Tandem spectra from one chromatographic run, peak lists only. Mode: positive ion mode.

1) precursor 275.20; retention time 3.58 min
64.0915 277
67.0548 344
69.0704 276
79.0548 320
81.0704 705
91.0547 450
93.0703 399
95.0859 446
105.0701 786
107.0858 440
109.0649 229
109.1017 206
119.0856 693
121.1014 295
131.0856 369
133.1012 999
145.1010 344
147.1168 703
149.0960 215
159.1166 287
161.1323 215
275.2003 887

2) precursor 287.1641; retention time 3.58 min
83.0496 21
97.0652 31
135.0440 43
135.0802 7
151.1119 7
161.0959 49
171.0810 7
175.0752 54
185.0959 107
187.1117 14
189.0913 14
195.0918 7
199.1113 21
201.0913 36
211.1125 7
213.1271 12
227.1059 17
227.1433 22
229.1225 19
241.1584 7
269.1534 13
287.1639 999

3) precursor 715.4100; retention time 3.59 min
227.0355 100
229.0519 73
245.0468 711
246.0495 68
257.0827 68
259.0630 22
263.0566 27
266.0605 65
267.0674 999
268.0708 147
271.0625 62
273.0417 43
275.0571 68
284.0710 60
285.0781 365
286.0817 62
332.1422 26
348.1392 27
349.1461 474
350.1487 124
367.1564 278
368.1599 23

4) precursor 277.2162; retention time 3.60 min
55.0549 251
67.0548 572
69.0704 320
71.0861 297
79.0547 596
81.0704 617
83.0861 269
91.0546 251
93.0703 999
95.0859 456
105.0701 249
107.0858 752
109.1014 371
111.0807 200
119.0856 284
121.1013 407
133.1012 287
135.1168 513
147.1169 274
149.1325 266
151.1116 168
277.2160 636

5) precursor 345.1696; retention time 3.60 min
135.0803 44
163.0752 420
187.0746 40
201.1268 31
211.1116 35
215.1067 244
216.1141 128
229.0871 116
229.1222 448
233.1540 49
243.1014 115
243.1379 51
255.1013 109
256.1078 47
257.1169 999
257.1531 188
258.1210 66
285.1487 58
299.1642 73
313.0342 171
314.0383 34
330.0367 149

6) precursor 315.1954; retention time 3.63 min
95.0858 152
107.0856 163
109.1016 113
133.1011 130
159.1169 124
171.1165 513
183.1159 137
185.1326 270
195.1169 162
197.1319 144
209.1322 396
211.1113 127
211.1480 284
213.0913 137
213.1266 204
227.1792 156
239.1429 129
251.1789 337
255.1740 133
269.1901 186
279.1735 174
297.1847 999

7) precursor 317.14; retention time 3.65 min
172.1205 30
203.0701 169
225.0915 40
227.0697 78
229.0863 74
229.1221 50
231.0644 51
233.0807 999
234.0843 56
239.1056 36
241.0852 45
242.0934 64
253.1220 37
256.1082 28
257.1170 534
258.1216 46
259.0960 108
271.1326 61
281.1172 57
284.1034 28
298.1880 48
299.1281 96

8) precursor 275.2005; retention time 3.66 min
55.0549 193
67.0548 302
69.0705 232
79.0547 223
81.0703 545
83.0860 167
91.0546 422
93.0703 362
95.0859 314
105.0701 827
107.0857 379
109.0651 176
119.0856 764
121.1012 246
131.0855 306
133.1011 999
145.1011 326
147.1167 553
149.0959 197
159.1167 265
161.1323 189
275.2002 942

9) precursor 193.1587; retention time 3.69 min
69.0704 111
81.0704 173
91.0545 88
93.0702 377
95.0859 212
105.0701 228
107.0857 457
109.0653 172
109.1015 151
119.0857 333
121.1012 177
123.0806 140
123.1170 105
133.0651 171
133.1012 435
135.1167 999
137.0959 219
147.1167 109
161.0598 182
175.1480 486
179.0699 117
193.1587 502

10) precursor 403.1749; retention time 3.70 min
137.0596 999
138.0627 47
151.0752 79
166.0619 23
167.0700 23
175.0750 40
176.0829 90
177.0548 37
179.0699 39
181.0858 115
182.0924 29
207.1014 147
249.1122 47
267.1225 111
335.1279 36

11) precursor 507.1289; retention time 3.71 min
137.0596 62
153.0179 56
286.0475 23
311.0546 24
323.0531 21
387.0848 32
403.0807 37
404.0851 22
414.0735 30
415.0809 159
416.0869 48
432.0838 999
433.0870 143
447.1071 626
448.1112 94

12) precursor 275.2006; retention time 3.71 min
55.0550 241
67.0548 273
69.0704 215
79.0547 187
81.0703 486
83.0860 207
91.0546 466
93.0702 356
95.0859 414
105.0701 735
107.0857 368
109.1015 172
119.0857 734
121.1013 246
131.0856 289
133.1012 999
145.1011 340
147.1167 595
149.0958 186
159.1167 224
161.1324 182
275.2002 855

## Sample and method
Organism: Euphorbiaceae
Instrument: Q-Exactive Plus
Preparation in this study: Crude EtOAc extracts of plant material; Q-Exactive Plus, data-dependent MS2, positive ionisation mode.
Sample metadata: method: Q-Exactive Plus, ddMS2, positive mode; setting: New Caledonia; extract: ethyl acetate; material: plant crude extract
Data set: New Caledonian Euphorbiaceae part1
Tags: euphorbiaceae, new-caledonia
